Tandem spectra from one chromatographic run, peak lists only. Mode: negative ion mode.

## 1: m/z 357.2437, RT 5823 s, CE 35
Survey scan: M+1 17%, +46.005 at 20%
```text
341.275 | 19
339.252 | 100
323.327 | 8
271.145 | 9
201.131 | 6
```

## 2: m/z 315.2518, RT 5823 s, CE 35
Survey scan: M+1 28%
```text
297.221 | 100
253.241 | 68
224.968 | 4
```

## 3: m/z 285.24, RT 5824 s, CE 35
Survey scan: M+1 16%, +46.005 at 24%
```text
269.292 | 4
268.002 | 13
267.140 | 100
241.943 | 4
241.129 | 11
```

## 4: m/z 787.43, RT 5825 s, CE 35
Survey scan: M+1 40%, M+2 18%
```text
751.599 | 15
749.681 | 7
748.482 | 5
457.303 | 44
456.211 | 100
455.382 | 14
454.312 | 10
```

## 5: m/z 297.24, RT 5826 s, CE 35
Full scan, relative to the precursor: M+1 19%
```text
279.252 | 61
261.825 | 5
253.243 | 100
225.182 | 7
198.095 | 4
183.963 | 9
183.057 | 38
```

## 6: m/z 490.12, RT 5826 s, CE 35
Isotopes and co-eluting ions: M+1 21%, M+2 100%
```text
471.389 | 6
454.292 | 100
```

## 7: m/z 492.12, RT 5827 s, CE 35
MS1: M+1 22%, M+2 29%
```text
475.728 | 4
474.883 | 13
473.316 | 9
456.342 | 100
455.335 | 30
454.134 | 51
343.219 | 5
295.306 | 25
```

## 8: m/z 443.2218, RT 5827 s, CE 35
```text
425.524 | 32
424.438 | 15
419.266 | 6
413.446 | 7
407.249 | 10
406.217 | 8
399.244 | 30
391.059 | 5
389.333 | 12
387.311 | 100
383.131 | 8
371.025 | 6
362.347 | 7
359.210 | 13
355.364 | 8
353.392 | 21
337.320 | 10
335.342 | 8
320.954 | 7
313.128 | 6
277.182 | 11
251.155 | 9
```

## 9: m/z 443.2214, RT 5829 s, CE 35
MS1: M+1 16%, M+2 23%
```text
425.831 | 4
425.106 | 56
416.345 | 5
407.379 | 10
400.357 | 6
399.204 | 29
397.198 | 8
387.477 | 100
385.322 | 6
380.665 | 4
363.367 | 9
357.721 | 6
353.259 | 40
329.403 | 11
271.167 | 9
259.080 | 11
239.267 | 7
```

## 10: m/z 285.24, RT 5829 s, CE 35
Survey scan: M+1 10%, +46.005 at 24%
```text
269.090 | 7
268.072 | 15
267.082 | 100
241.205 | 12
226.964 | 5
223.035 | 10
```

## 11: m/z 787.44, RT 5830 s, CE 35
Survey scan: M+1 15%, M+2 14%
```text
751.667 | 19
750.800 | 10
749.479 | 7
687.370 | 4
457.258 | 72
456.323 | 100
455.274 | 17
442.091 | 5
441.335 | 5
389.260 | 6
```

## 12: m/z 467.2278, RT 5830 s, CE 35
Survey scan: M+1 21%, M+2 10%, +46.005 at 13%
```text
450.274 | 44
449.326 | 100
```

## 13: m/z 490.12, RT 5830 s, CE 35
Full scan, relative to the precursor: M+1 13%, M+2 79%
```text
472.327 | 6
471.515 | 6
455.130 | 6
454.159 | 100
452.282 | 6
399.311 | 9
```

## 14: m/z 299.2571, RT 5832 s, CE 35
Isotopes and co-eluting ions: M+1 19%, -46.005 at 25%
```text
281.226 | 100
267.218 | 5
263.182 | 31
261.786 | 5
257.114 | 4
255.302 | 31
253.288 | 59
227.112 | 5
199.120 | 14
185.075 | 11
```

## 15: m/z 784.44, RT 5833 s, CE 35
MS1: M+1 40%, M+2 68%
```text
748.956 | 4
748.355 | 26
454.282 | 100
```

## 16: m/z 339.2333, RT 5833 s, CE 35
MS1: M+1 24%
```text
323.261 | 22
321.996 | 5
321.231 | 100
303.172 | 7
295.313 | 11
271.273 | 34
253.046 | 4
239.167 | 5
225.126 | 4
198.004 | 8
197.073 | 8
183.895 | 11
182.969 | 81
169.999 | 7
```

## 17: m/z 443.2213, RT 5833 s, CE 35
```text
428.199 | 11
425.169 | 43
411.071 | 7
407.378 | 16
406.425 | 13
399.487 | 12
398.323 | 20
397.704 | 8
397.068 | 8
389.290 | 22
388.441 | 11
387.409 | 100
371.226 | 11
369.203 | 8
355.425 | 27
353.329 | 29
339.105 | 9
337.276 | 8
335.379 | 13
327.829 | 7
293.158 | 17
163.075 | 6
```

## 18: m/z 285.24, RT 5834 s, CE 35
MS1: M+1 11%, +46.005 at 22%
```text
269.233 | 6
268.096 | 12
267.110 | 100
249.278 | 7
241.164 | 11
```

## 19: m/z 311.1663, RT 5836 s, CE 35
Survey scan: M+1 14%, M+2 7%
```text
293.147 | 22
267.256 | 8
239.155 | 4
225.190 | 7
198.201 | 4
197.040 | 9
184.057 | 12
183.046 | 100
169.990 | 4
```

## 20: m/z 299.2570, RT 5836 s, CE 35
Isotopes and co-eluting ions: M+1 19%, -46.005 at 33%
```text
283.197 | 6
281.340 | 100
263.280 | 21
261.874 | 8
255.319 | 22
239.245 | 5
225.101 | 12
```

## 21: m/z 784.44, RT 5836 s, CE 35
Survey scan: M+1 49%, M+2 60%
```text
766.187 | 5
748.590 | 21
454.175 | 100
439.237 | 7
```

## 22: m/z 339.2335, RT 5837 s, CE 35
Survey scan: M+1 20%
```text
323.271 | 7
321.337 | 100
295.238 | 6
271.216 | 27
197.025 | 5
184.088 | 14
183.065 | 61
170.023 | 6
```

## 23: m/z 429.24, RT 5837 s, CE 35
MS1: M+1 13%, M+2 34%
```text
413.183 | 27
412.304 | 10
411.280 | 100
393.210 | 23
391.202 | 10
387.377 | 9
385.438 | 80
384.047 | 11
383.087 | 11
368.394 | 8
367.290 | 34
365.972 | 11
356.145 | 10
343.317 | 25
341.384 | 62
339.377 | 98
323.382 | 16
311.005 | 9
298.343 | 24
248.075 | 13
160.959 | 20
148.924 | 9
```

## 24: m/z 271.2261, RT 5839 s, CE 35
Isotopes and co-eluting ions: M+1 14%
```text
255.140 | 8
253.266 | 100
245.020 | 5
243.217 | 4
239.098 | 5
235.024 | 11
228.761 | 9
226.751 | 6
225.264 | 60
211.167 | 10
208.857 | 20
199.124 | 18
193.146 | 4
186.060 | 4
176.895 | 6
93.001 | 12
```

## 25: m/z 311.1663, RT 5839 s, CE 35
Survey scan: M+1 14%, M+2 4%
```text
293.257 | 20
267.246 | 5
249.300 | 6
239.129 | 6
211.778 | 4
198.139 | 4
197.126 | 11
184.022 | 19
182.971 | 100
170.048 | 5
```

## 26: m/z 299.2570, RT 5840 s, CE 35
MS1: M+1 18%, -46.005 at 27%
```text
283.148 | 9
281.307 | 100
278.952 | 6
263.312 | 30
255.299 | 32
253.271 | 73
227.235 | 13
199.150 | 18
184.944 | 13
```

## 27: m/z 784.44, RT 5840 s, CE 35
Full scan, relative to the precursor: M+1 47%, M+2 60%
```text
748.512 | 16
454.150 | 100
439.468 | 5
```

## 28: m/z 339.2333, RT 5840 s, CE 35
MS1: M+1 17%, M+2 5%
```text
323.368 | 6
321.248 | 100
295.159 | 7
275.342 | 7
271.261 | 19
239.126 | 4
198.068 | 4
197.013 | 6
183.941 | 11
183.079 | 59
```

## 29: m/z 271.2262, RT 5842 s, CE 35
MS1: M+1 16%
```text
255.186 | 48
253.172 | 100
243.306 | 8
241.131 | 12
235.026 | 28
225.198 | 41
211.116 | 12
209.190 | 6
198.974 | 5
168.806 | 4
155.110 | 6
```

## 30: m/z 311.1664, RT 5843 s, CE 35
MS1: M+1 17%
```text
293.260 | 15
249.269 | 4
240.164 | 5
225.096 | 4
198.149 | 6
197.134 | 12
184.068 | 11
183.008 | 100
```

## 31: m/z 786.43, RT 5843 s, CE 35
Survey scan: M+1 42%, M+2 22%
```text
768.273 | 11
750.784 | 34
749.752 | 15
748.615 | 12
741.951 | 7
456.494 | 65
455.754 | 100
454.304 | 40
441.055 | 5
```

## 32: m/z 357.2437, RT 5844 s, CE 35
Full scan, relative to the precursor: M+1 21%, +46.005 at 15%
```text
341.325 | 22
339.284 | 100
323.326 | 7
285.320 | 8
271.337 | 5
243.190 | 8
229.064 | 5
215.207 | 6
201.210 | 6
```

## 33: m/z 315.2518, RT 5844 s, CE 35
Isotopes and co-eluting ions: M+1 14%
```text
297.221 | 100
271.100 | 6
253.276 | 77
```

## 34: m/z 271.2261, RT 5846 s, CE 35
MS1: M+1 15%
```text
255.263 | 19
253.217 | 91
243.965 | 5
242.913 | 5
229.181 | 5
227.067 | 83
225.188 | 100
213.263 | 6
211.135 | 20
209.054 | 24
199.138 | 6
193.063 | 6
171.188 | 5
156.874 | 7
```

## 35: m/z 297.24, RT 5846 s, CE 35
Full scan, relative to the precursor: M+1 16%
```text
279.290 | 100
261.813 | 8
233.159 | 6
225.120 | 6
198.066 | 6
197.090 | 10
184.017 | 14
183.037 | 68
```

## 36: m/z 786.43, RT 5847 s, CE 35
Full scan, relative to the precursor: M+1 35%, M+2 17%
```text
767.778 | 6
750.621 | 10
748.645 | 11
456.198 | 100
455.257 | 26
454.267 | 24
```

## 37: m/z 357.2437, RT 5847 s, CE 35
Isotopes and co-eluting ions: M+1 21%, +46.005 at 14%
```text
341.418 | 14
340.767 | 5
339.329 | 100
285.257 | 9
229.092 | 7
215.059 | 7
```

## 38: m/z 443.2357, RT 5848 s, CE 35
```text
428.001 | 16
425.237 | 26
408.324 | 6
407.167 | 7
399.061 | 14
397.666 | 6
389.461 | 12
387.436 | 100
385.085 | 7
383.143 | 7
371.335 | 5
369.393 | 7
355.079 | 20
353.337 | 38
337.281 | 6
335.413 | 10
293.142 | 10
277.329 | 5
267.041 | 4
197.138 | 7
179.006 | 4
150.893 | 5
```

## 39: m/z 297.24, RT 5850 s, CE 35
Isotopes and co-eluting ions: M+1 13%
```text
279.259 | 68
261.790 | 6
253.274 | 100
184.046 | 6
182.987 | 39
```

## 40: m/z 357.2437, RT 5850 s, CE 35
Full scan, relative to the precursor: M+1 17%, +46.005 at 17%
```text
341.316 | 21
339.295 | 100
323.301 | 5
321.327 | 5
297.257 | 6
263.296 | 4
229.260 | 7
215.076 | 5
```

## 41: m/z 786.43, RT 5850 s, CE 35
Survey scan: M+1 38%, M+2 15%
```text
768.547 | 8
750.966 | 4
750.337 | 12
748.549 | 10
456.293 | 100
455.523 | 47
454.189 | 23
273.137 | 7
```

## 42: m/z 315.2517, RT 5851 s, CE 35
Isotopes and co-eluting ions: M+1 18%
```text
297.291 | 100
271.027 | 7
253.320 | 84
```

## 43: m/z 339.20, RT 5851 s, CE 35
```text
323.294 | 8
321.299 | 100
271.223 | 6
197.100 | 8
184.030 | 8
183.022 | 54
```

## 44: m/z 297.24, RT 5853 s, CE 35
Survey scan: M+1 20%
```text
279.256 | 53
261.942 | 6
253.242 | 100
225.126 | 9
183.890 | 6
183.013 | 42
```

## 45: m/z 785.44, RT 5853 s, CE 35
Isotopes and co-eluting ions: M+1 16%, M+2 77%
```text
749.246 | 15
455.160 | 71
454.269 | 100
439.307 | 7
```

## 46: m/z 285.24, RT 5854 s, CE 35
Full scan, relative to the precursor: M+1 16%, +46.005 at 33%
```text
268.165 | 14
267.077 | 100
249.302 | 8
241.061 | 6
239.278 | 12
```

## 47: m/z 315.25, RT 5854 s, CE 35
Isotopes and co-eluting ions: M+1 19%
```text
297.272 | 100
271.182 | 5
252.714 | 5
```

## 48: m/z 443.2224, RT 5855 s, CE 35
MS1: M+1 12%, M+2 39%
```text
433.687 | 7
425.339 | 35
407.228 | 13
399.234 | 6
397.415 | 8
390.653 | 6
389.400 | 38
387.465 | 100
371.339 | 8
360.993 | 5
356.986 | 10
355.312 | 17
353.389 | 31
319.187 | 5
307.070 | 6
297.091 | 10
283.313 | 5
254.982 | 5
222.955 | 5
202.989 | 6
183.109 | 11
178.941 | 6
```

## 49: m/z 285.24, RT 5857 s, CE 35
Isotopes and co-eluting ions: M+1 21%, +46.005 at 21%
```text
269.247 | 4
268.201 | 13
267.129 | 100
249.306 | 8
241.288 | 9
239.280 | 23
223.193 | 5
```

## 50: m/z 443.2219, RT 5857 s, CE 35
```text
425.295 | 37
411.427 | 6
407.142 | 17
398.928 | 6
391.290 | 16
390.357 | 12
388.725 | 21
387.409 | 100
381.315 | 5
357.786 | 8
355.411 | 10
353.285 | 44
347.927 | 10
341.238 | 6
339.191 | 6
337.353 | 9
335.364 | 9
308.085 | 8
295.242 | 5
259.268 | 7
185.114 | 5
159.987 | 8
```

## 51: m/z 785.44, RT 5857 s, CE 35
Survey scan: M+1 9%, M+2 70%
```text
750.009 | 5
749.386 | 24
748.294 | 15
742.536 | 5
667.224 | 6
455.326 | 46
454.293 | 100
440.280 | 5
439.308 | 8
267.205 | 5
```

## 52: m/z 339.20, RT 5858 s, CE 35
```text
323.237 | 11
321.246 | 100
295.137 | 4
271.319 | 5
239.190 | 4
225.059 | 4
198.008 | 6
196.990 | 11
183.859 | 7
183.036 | 53
170.070 | 5
```

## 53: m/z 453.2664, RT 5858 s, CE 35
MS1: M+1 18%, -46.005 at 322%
```text
435.132 | 8
407.323 | 100
200.923 | 5
```

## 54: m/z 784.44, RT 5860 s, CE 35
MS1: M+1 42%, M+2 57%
```text
748.707 | 20
454.278 | 100
```

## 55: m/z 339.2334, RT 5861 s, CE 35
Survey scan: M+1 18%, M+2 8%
```text
323.365 | 19
321.328 | 100
295.196 | 6
275.205 | 8
271.316 | 17
245.185 | 5
226.081 | 5
198.086 | 10
197.082 | 6
184.042 | 16
182.929 | 78
170.126 | 6
```

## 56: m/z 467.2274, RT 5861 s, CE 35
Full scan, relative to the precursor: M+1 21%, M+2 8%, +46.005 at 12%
```text
450.420 | 24
449.337 | 100
```

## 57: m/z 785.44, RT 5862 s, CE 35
```text
749.511 | 20
748.330 | 7
697.086 | 5
455.229 | 73
454.190 | 100
```

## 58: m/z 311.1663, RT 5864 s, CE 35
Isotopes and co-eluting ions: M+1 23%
```text
293.211 | 16
267.253 | 13
247.187 | 10
198.047 | 5
197.032 | 9
183.973 | 19
182.983 | 100
170.029 | 8
```

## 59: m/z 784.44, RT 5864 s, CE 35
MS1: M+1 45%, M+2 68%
```text
748.665 | 17
454.297 | 100
```

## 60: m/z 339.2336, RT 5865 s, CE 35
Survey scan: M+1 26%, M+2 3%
```text
323.157 | 4
321.326 | 100
295.182 | 9
271.318 | 8
197.071 | 11
184.086 | 12
182.991 | 66
170.108 | 7
```

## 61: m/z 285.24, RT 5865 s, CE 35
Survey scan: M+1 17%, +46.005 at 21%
```text
269.300 | 5
268.199 | 10
267.144 | 100
241.246 | 6
```

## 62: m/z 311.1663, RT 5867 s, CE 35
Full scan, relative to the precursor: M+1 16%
```text
293.224 | 15
267.246 | 6
247.293 | 10
239.064 | 6
198.038 | 8
197.170 | 11
183.978 | 21
182.982 | 100
169.944 | 8
```

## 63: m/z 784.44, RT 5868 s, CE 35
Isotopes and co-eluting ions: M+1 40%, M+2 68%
```text
748.649 | 12
454.206 | 100
439.279 | 5
```

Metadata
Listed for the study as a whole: food metagenome, blank sample
Mass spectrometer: LTQ-FT (Thermo Fisher Scientific)
Sample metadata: organism: food metagenome; food: Liquid milk
Data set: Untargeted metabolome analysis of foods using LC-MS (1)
